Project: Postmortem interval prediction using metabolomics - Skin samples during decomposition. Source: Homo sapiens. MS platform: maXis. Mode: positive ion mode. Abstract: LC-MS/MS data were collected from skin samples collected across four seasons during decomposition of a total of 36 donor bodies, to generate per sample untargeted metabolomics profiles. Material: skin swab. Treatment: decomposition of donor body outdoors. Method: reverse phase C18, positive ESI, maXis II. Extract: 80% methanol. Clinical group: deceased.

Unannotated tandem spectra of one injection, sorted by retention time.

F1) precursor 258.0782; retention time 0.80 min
105.0716 66
123.0458 50
123.1050 90
124.0778 18
143.1388 51
145.1038 91
159.1368 27
167.1411 59
191.1827 109
194.0836 281
196.1487 68
206.9835 55
212.0668 63
213.9847 62
221.1555 34
224.1050 62
229.0546 41
233.1405 72
239.1282 49
242.9708 56
252.0274 44
258.0795 999

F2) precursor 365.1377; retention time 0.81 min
95.0536 29
101.0152 38
143.1226 72
145.0916 36
184.0797 36
189.1184 36
228.1712 33
232.0801 17
234.1571 29
236.0878 27
243.1047 38
249.0582 32
258.0590 38
267.1720 23
276.1546 34
332.8231 26
340.1216 32
347.0768 29
357.1906 45
365.1418 999

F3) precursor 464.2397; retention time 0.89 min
105.0465 63
105.0711 386
106.0737 61
122.0957 999
122.1456 72
122.8916 40
123.0996 255
130.0561 81
186.1085 57
220.0411 77
235.0883 58
243.1371 54
279.1419 61
291.2195 39
303.1592 39
311.1666 48
318.0435 45
337.1069 48
345.1118 37
355.1501 40
427.1852 45
461.2112 37

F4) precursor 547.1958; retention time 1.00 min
159.0937 53
187.1096 58
188.0324 77
188.0718 108
205.0715 58
205.1015 97
231.1712 33
232.0969 84
233.0457 52
233.0810 123
240.0900 42
337.0315 91
337.1064 999
338.0598 74
338.1133 221
339.0082 66
399.0900 42
402.1248 32
407.9312 35
416.1562 32

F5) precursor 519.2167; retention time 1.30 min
84.0482 90
118.0703 67
183.0846 55
187.9955 51
188.0294 62
188.0721 652
189.0715 158
191.0055 62
204.0622 67
205.0480 61
205.0663 142
205.0980 999
205.1403 51
206.1089 345
283.1623 53
300.1617 62
311.2485 76
330.1620 66
337.0904 44
347.1345 60
359.0377 74
503.1661 57

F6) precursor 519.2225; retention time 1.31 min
146.0574 62
149.0371 70
170.0445 70
171.1266 45
188.0271 65
188.0705 318
190.0766 69
204.1734 70
205.0540 157
205.1004 999
206.0935 87
250.9175 63
337.1003 36
365.1350 30
387.1195 48
390.9855 73
517.2024 35
517.2350 35

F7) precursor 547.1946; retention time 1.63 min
219.1247 120
231.1582 101
232.8975 40
233.0786 166
237.7514 40
245.0440 141
269.2413 38
329.1860 89
337.0416 139
337.0996 999
337.2040 61
337.6775 42
338.1114 449
339.1102 207
351.1290 148
365.1477 32
370.9028 38
407.0284 103
407.7967 38
528.1448 63
532.2036 82

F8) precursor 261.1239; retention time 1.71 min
108.8631 409
123.0328 409
210.1071 999
234.9174 999
248.9431 409

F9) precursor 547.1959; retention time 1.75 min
226.1076 79
231.1717 64
233.0473 89
233.0778 160
242.1078 76
320.1898 68
336.9342 70
337.1006 999
338.1111 299
339.0719 105
516.1816 91
545.2665 38

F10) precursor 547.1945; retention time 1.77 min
167.0837 127
233.0541 95
233.0920 127
290.1554 41
300.1129 90
337.0298 159
337.0500 183
337.1084 999
338.1028 372
339.0875 86
402.1923 82
481.7693 39
504.3231 93
525.4148 47

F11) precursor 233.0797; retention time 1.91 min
87.8618 58
223.0741 98
233.0772 999

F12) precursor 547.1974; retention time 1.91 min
147.1179 73
184.1628 155
207.0737 131
233.0888 228
236.9901 66
237.0679 84
242.1124 194
244.1049 147
246.1413 66
285.0737 97
324.1642 160
329.1577 113
335.2265 178
337.0385 63
337.1030 999
337.1700 52
338.0438 163
338.0992 223
339.9531 52
357.8421 47
529.2300 115
545.2560 58

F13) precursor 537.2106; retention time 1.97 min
149.0354 128
188.0513 124
221.1105 124
223.0628 119
223.1472 141
224.0696 135
225.1227 172
227.8036 122
229.1899 122
233.0650 200
235.0801 115
243.1184 117
252.0955 113
254.1471 163
301.0529 139
304.1852 150
309.1112 139
335.1223 152
337.1034 999
338.1147 176
365.1447 124
535.2341 117

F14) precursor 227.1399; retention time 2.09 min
114.0466 41
119.1625 35
127.1175 84
164.1087 113
170.0675 101
178.0707 76
183.1759 68
199.1429 51
209.0905 86
210.0987 96
211.0825 117
227.1437 999

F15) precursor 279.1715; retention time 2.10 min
105.0766 224
118.8844 61
126.0240 156
129.1020 234
147.1169 362
149.0302 156
173.9810 142
181.9792 64
182.0540 186
186.1083 166
214.1389 159
232.8637 190
235.1385 247
262.1399 166
277.1670 139
279.1717 999

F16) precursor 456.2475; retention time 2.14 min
128.0878 112
129.0639 99
155.0884 195
157.0688 127
158.0777 129
171.0233 101
171.0845 114
182.0006 110
189.0626 105
189.0949 107
195.0748 129
196.0939 160
231.0917 118
252.1346 158
253.0723 107
256.1297 186
313.1354 153
319.1717 129
353.2133 105
391.1254 149
425.1767 118
456.2427 999

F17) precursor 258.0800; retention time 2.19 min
123.0774 125
125.0966 237
126.0271 999
128.0187 139
133.0625 224
138.1151 145
166.1185 165
186.8504 63
193.1285 76
195.0991 56
201.0604 214
201.1157 237
235.2714 59
242.0723 214
242.1895 148
258.0760 402

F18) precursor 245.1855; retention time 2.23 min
84.0512 675
86.0942 259
130.0727 662
168.1053 558
168.1465 856
179.1101 753
211.1266 571
227.1447 727
228.1133 999
243.1059 623

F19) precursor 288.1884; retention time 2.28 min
86.0759 365
97.0990 335
118.0832 430
120.0840 263
129.1056 554
143.1258 372
154.0861 357
157.0923 386
189.1268 999
191.0722 569
207.0981 240
216.1016 386
222.9836 131
224.1532 372
231.0934 335
237.1252 248
242.1751 860
259.1104 343
270.1726 306
286.1525 255

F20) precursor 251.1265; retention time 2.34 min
86.0933 734
110.0540 298
138.0784 999
188.9738 702
209.0708 574
216.1079 478
223.0315 627
234.1538 383

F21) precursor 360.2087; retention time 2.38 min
105.0353 196
114.0499 171
122.0664 140
163.0765 999
164.0870 278
166.0899 340
182.0170 143
187.0722 174
201.1324 135
228.0746 199
229.1180 382
246.1454 146
254.0699 160
268.1391 149
298.1984 143
301.0861 194
330.2219 135
341.1129 163
342.2004 466
357.1937 163
358.1190 140
360.2122 261

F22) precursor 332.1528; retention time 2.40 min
105.0342 228
107.0515 645
127.0678 170
147.1152 88
149.0603 999
150.0646 159
150.1085 84
167.0694 183
172.1270 219
185.1279 95
209.0275 82
213.1470 88
253.0922 137
280.1532 77
286.1387 195
293.0728 84
297.0931 179
316.1508 91
316.1712 106
330.1436 108
330.2145 119
330.2413 276

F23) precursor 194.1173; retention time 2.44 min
121.0196 113
121.0402 142
121.0616 412
133.1062 106
138.0610 136
138.0898 422
140.0905 136
148.0809 116
166.0892 221
194.1133 999

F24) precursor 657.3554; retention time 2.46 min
173.0908 108
188.1016 120
213.0574 108
215.1426 114
226.1119 114
242.1433 128
253.1168 119
267.1451 103
270.1472 310
271.1495 157
338.1133 125
339.1125 185
370.2046 116
388.1926 100
412.2356 106
440.2131 100
440.2566 111
487.2401 263
488.1970 100
488.2537 282
489.2469 158
657.3557 999

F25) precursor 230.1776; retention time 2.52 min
100.0785 71
101.0547 49
101.0815 62
157.1094 79
169.0903 79
170.1494 75
185.0825 95
195.1707 100
209.1869 102
212.1601 144
214.1260 123
230.1774 999

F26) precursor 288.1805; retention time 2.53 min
95.0832 60
100.0716 48
110.0629 69
128.0696 274
144.0829 57
146.0715 57
147.0815 60
159.0863 80
160.0727 60
173.2135 58
174.0405 52
174.0796 999
196.0876 50
214.1139 53
242.1055 44
242.1814 183
243.1765 69
251.1235 54
260.1516 52
268.1835 61
270.1421 80
272.1056 53

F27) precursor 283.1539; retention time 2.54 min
85.0645 79
133.1002 52
147.0755 119
149.1123 143
155.0933 99
171.0795 141
171.1412 111
180.0945 97
184.0980 119
206.0943 115
213.1271 73
235.1869 95
243.2370 95
246.1403 97
247.2446 198
252.0815 119
263.2373 52
265.1375 176
265.2345 125
266.1243 81
266.1759 57
283.1502 999

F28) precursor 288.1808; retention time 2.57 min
91.0558 728
97.0301 728
107.0529 674
116.0772 912
123.0899 652
130.0849 641
151.0359 435
172.0918 999
174.0501 478
174.0718 999
196.1046 446
212.0728 641
216.1292 435
238.1073 369
247.0700 760
251.0824 587
260.0650 456
270.2076 500
271.2348 413
272.1847 489
275.9952 554
286.1743 413

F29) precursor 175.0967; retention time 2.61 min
111.0751 229
129.0882 167
155.0572 30
156.1005 75
157.0873 378
158.0889 105
175.0938 999

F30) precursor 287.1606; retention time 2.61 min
95.0911 127
114.0920 155
146.0858 253
147.0305 199
157.1128 144
173.1208 95
174.0688 340
187.1609 193
194.0253 138
203.1416 55
224.1666 124
228.1560 150
229.1068 101
238.1463 144
265.0985 124
267.1411 81
287.1630 999

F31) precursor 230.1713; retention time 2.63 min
112.1139 50
130.1247 46
153.1315 47
156.1770 54
165.1285 38
166.1585 52
170.1503 38
177.0658 45
183.1417 37
184.1187 55
184.1692 999
185.1798 77
230.1749 667

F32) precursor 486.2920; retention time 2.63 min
171.0468 147
171.0768 391
173.0547 101
183.0762 90
185.0107 119
185.0854 160
213.0822 113
214.1151 97
226.1272 93
242.1060 323
256.1715 155
282.1292 97
284.1559 286
327.2070 176
355.1535 115
355.1916 267
387.1268 109
415.2462 136
466.2653 110
467.1855 90
483.2787 109
486.2849 999

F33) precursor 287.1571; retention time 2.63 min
100.0788 88
101.0559 55
110.1029 72
124.0624 62
128.0470 73
128.0727 325
138.0929 61
149.0643 67
156.0699 225
165.0733 91
174.0402 63
174.0781 999
176.1128 97
191.1032 92
213.1113 64
224.1622 61
227.0627 66
242.1801 63
249.1175 66
271.1167 57
285.2128 62
287.1555 149

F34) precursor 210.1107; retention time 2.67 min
94.0275 21
106.0354 20
134.1161 44
135.0827 23
149.0257 20
149.0628 117
149.1726 19
178.0959 23
181.0585 19
182.0903 21
188.1441 15
193.1221 12
210.1099 999

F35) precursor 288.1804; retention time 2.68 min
97.0188 514
128.0749 380
139.0548 328
149.1009 432
156.0713 447
168.1159 388
173.9843 514
174.0789 999
175.0720 425
183.0955 432
196.0865 321
208.0318 351
224.1682 328
227.1298 321
240.1695 336
242.1844 268
252.1854 351
253.1243 455
269.0713 298
269.1441 291
270.1604 328
273.7650 403

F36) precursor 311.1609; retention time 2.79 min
123.0594 227
139.0496 190
163.0881 153
169.0828 148
170.0941 171
173.1418 121
181.0505 169
195.1037 142
199.0733 137
209.1026 161
210.1574 155
211.0802 134
251.1358 208
257.1542 124
275.1095 179
275.1586 243
277.1319 129
292.1225 174
293.0738 137
293.1511 229
293.1924 124
311.1580 999

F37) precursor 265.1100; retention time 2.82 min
109.0343 236
109.0610 107
116.0702 250
129.0637 146
131.0550 98
143.0807 87
159.0760 112
167.1098 48
175.1221 182
187.0809 112
189.1004 317
204.0507 138
209.0554 157
209.1162 143
216.0773 157
218.1771 79
219.1212 222
231.0989 123
249.1114 999
249.1447 219
251.8582 81

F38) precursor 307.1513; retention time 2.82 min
130.0389 145
136.0992 154
149.0790 244
167.0625 185
177.0543 172
180.0592 203
204.0824 244
226.1443 276
228.1409 221
263.1771 163
269.1519 118
275.0826 199
287.1000 217
288.1700 108
289.0784 63
289.1490 353
290.1464 181
296.0481 199
305.0770 154
305.1335 262
305.2217 113
307.1533 999

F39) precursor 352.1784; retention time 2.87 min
95.0462 713
103.0292 597
107.0585 753
140.0552 493
148.0432 713
168.0795 908
169.1311 493
175.1254 532
182.0524 467
189.0408 623
194.1259 805
200.9865 688
224.1481 999
238.0185 778
238.0401 610
267.1691 947
290.1824 597
324.1497 791
329.0869 597
331.1113 791
334.2348 713
336.1879 506

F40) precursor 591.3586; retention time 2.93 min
177.1124 189
221.1352 262
233.0759 189
241.1425 184
267.1599 200
275.1069 175
279.1322 221
281.0326 184
283.1760 373
306.1471 216
313.1732 192
325.2097 165
326.0941 194
337.0946 348
371.0594 203
371.2461 281
397.2375 192
402.0011 203
407.1738 224
491.1807 197
589.2871 278
591.3510 999

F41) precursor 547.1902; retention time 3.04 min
88.1097 47
161.1032 38
163.0579 45
181.0390 52
209.0972 52
209.1332 47
233.0804 85
247.1534 39
265.1154 38
271.1184 49
295.0081 42
295.1800 39
297.1055 43
315.1270 47
337.1055 999
338.1100 126
339.1026 43
349.2309 38
408.2081 42
508.2594 52
531.3021 39
544.2514 59

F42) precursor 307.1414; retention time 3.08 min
121.0389 23
121.0647 37
125.0130 23
133.0523 30
137.0440 54
138.0384 21
153.0486 21
156.0815 17
189.1093 17
194.0775 52
245.1069 21
260.1739 44
263.0716 35
271.0759 24
273.1736 19
288.1652 20
289.1263 32
290.1339 32
290.1914 28
305.1535 33
305.1989 23
307.1422 999

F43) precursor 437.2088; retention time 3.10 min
107.0540 54
123.0517 90
143.1079 56
157.1320 51
177.0598 70
177.0935 51
178.0898 51
180.1165 56
207.0633 65
207.1108 77
228.2291 56
231.1132 57
236.0955 51
251.0760 56
251.1687 70
263.0773 64
267.1700 57
303.0464 54
397.0547 56
412.7189 51
419.1902 72
437.2072 999

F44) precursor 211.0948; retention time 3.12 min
105.0367 107
109.0597 119
110.1050 105
133.0903 92
137.0943 59
149.0416 98
149.0637 434
150.0397 73
150.0580 71
163.0760 33
164.0785 52
165.0928 124
168.0724 80
171.1008 100
178.9892 96
182.1197 73
193.0737 67
193.1621 103
195.1416 71
211.0915 999

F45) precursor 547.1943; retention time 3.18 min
85.0800 90
130.0565 114
163.0716 108
202.1210 76
203.1411 73
218.1650 69
225.0718 76
233.0784 140
233.1252 96
242.1153 77
245.1188 73
273.1284 82
287.0292 80
297.1903 83
337.1054 999
338.1079 297
343.1407 70
346.1641 78
347.1122 116
367.2106 73
440.1929 67
545.2068 151

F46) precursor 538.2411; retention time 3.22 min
103.0498 122
134.0884 196
160.0834 132
186.0811 127
194.1335 160
245.1499 199
283.1367 149
293.1586 139
294.2126 132
305.1516 137
312.9839 158
326.2133 165
326.2310 139
331.1423 189
337.1090 999
338.1270 129
344.2023 134
365.1323 249
376.1971 156
504.2198 125
522.2582 153
535.2314 129

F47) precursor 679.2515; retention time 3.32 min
337.1042 602
338.1104 135
339.0984 46
339.1156 48
365.0662 67
365.1359 999
366.1384 198
367.1178 36
367.1430 71
367.2092 39
433.1990 33

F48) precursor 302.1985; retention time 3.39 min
88.1116 363
130.0999 303
132.0290 290
142.0934 389
159.0838 307
170.1076 380
171.0972 229
178.1634 246
182.1242 324
185.0190 234
188.0917 999
199.0844 229
212.1715 229
220.1579 281
226.0678 290
239.0809 234
249.1590 329
256.1667 281
263.1267 346
266.1354 229
273.0792 251
300.2183 234

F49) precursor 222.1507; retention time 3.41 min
96.0503 253
121.0409 244
138.0923 258
149.1037 341
151.0745 88
162.0762 273
177.0985 278
177.1496 288
179.0728 239
183.0998 229
196.1062 258
214.0388 351
222.1489 999

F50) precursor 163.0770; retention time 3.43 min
88.0515 36
105.0354 477
106.0428 125
128.0982 68
155.8203 36
160.0717 191
163.0775 999

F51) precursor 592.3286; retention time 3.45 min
185.1235 656
197.1313 316
218.1406 289
277.1024 744
279.1524 238
280.0896 493
281.1349 306
314.1463 262
335.1734 269
337.0627 353
337.1047 999
338.0319 238
338.1079 238
360.1899 248
365.1328 418
427.2550 632
428.2444 275
428.2740 292
575.3224 262
590.2780 384
590.3415 299
592.3289 520

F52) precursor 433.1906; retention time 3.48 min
101.0579 440
151.1108 408
168.0771 400
218.0922 431
219.0658 480
235.1003 512
250.2270 496
263.1078 431
275.1294 512
287.1504 576
299.1815 496
305.1656 512
362.1703 480
371.2218 591
372.2289 735
377.0826 431
380.1132 400
384.2976 448
392.1093 448
403.2690 424
431.2852 440
433.1844 999

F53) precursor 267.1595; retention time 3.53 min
109.1016 168
120.0810 232
122.0715 262
137.8373 89
163.0666 237
180.0958 188
181.0591 237
183.1363 148
190.1258 218
191.1627 232
193.0714 267
193.1085 287
202.0489 213
210.1597 247
222.1150 222
233.1596 999
237.1138 346
247.1242 247
251.1454 168
251.2187 218
261.1029 193
265.1114 227

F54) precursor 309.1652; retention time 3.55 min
95.0529 195
119.0672 209
141.0906 197
149.0605 189
165.1335 247
175.1134 165
178.0921 203
185.0783 247
191.1229 168
194.0844 197
195.1347 157
215.0923 163
272.2016 160
274.1524 163
275.2028 168
289.1652 288
289.1949 235
291.1831 183
292.2181 476
293.2137 302
307.1563 267
309.1649 999

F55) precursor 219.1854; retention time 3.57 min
105.0200 70
119.0805 49
125.0567 64
139.0015 22
149.0896 39
160.9927 69
164.0890 65
173.0703 49
173.1201 42
178.9866 59
192.1340 74
197.0178 112
198.0143 22
199.0230 39
199.1915 22
201.1504 43
215.0188 82
219.1842 999

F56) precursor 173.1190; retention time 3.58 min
89.0209 182
91.0307 148
91.0431 120
93.0695 190
95.0508 90
95.0875 791
100.9403 34
101.0644 136
109.0940 238
113.0944 999
116.1503 70
117.0047 58
119.0787 122
127.1001 132
137.0939 370
137.1452 42
150.0179 228
155.1109 320
173.1186 124

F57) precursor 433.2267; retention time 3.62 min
144.1004 378
184.1387 396
212.0938 438
213.0917 449
221.1066 325
231.0721 331
233.0795 349
235.0905 390
281.1088 378
293.1760 337
299.1989 355
305.2069 360
307.1608 922
316.1906 372
320.1867 360
347.2483 355
378.1405 431
385.1834 467
417.0991 355
418.2531 431
431.2455 337
433.2217 999

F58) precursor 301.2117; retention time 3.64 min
109.0490 455
111.1191 455
128.1455 343
141.1255 447
156.1224 469
159.0803 365
160.0588 455
160.1217 373
170.1199 760
171.0997 462
184.1304 999
185.0558 879
186.1171 350
210.1313 365
235.0661 343
261.0872 484
262.1401 410
263.1111 462
269.1760 469
282.1661 373
283.2182 455
299.2581 484

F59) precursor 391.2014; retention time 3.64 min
105.0701 357
115.0081 352
194.0999 419
204.1562 281
209.1221 266
212.1781 285
229.1091 300
235.1664 309
241.1085 319
247.0949 257
247.1813 304
250.1778 362
251.1470 500
265.1945 999
289.2014 266
290.1673 319
293.0822 276
302.1906 276
336.2294 262
343.1023 342
348.2024 266
389.1953 352

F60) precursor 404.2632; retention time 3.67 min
99.0786 115
118.0491 999
163.0761 133
173.1011 124
177.1184 117
217.0610 122
218.0813 137
218.1405 185
229.0803 122
229.1464 182
233.0838 228
241.1228 137
282.1312 115
290.1477 195
301.1032 146
302.2006 133
305.1552 135
310.1144 119
322.1491 128
337.1106 217
385.2691 120
402.1795 117

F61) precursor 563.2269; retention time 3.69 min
97.0652 78
99.0426 89
106.0355 65
167.0686 110
223.1312 74
225.0159 65
235.0626 65
243.1574 83
244.1664 69
249.1104 166
251.1165 82
272.1277 87
286.0060 87
305.1581 69
336.9915 67
337.1037 999
338.0887 272
338.1104 265
339.1573 105
530.1354 65
561.2803 123
561.3470 89

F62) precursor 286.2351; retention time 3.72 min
109.1031 195
114.1197 361
121.0893 216
132.1064 184
171.1126 256
172.1039 180
172.1320 999
173.1375 159
177.1293 195
192.1279 307
193.1286 231
198.0592 180
201.1325 180
202.0769 321
202.1017 292
209.1874 159
225.0995 198
227.1299 249
242.1694 159
245.1296 151
251.1638 188
266.2458 188

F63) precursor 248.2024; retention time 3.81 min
98.0649 297
105.0502 317
105.0672 999
118.0918 564
120.0598 227
128.1108 312
134.0925 534
168.0086 252
178.1245 351
197.0212 312
200.0009 188
201.1650 129
204.1483 247
228.8365 89
237.0357 232
245.0468 213
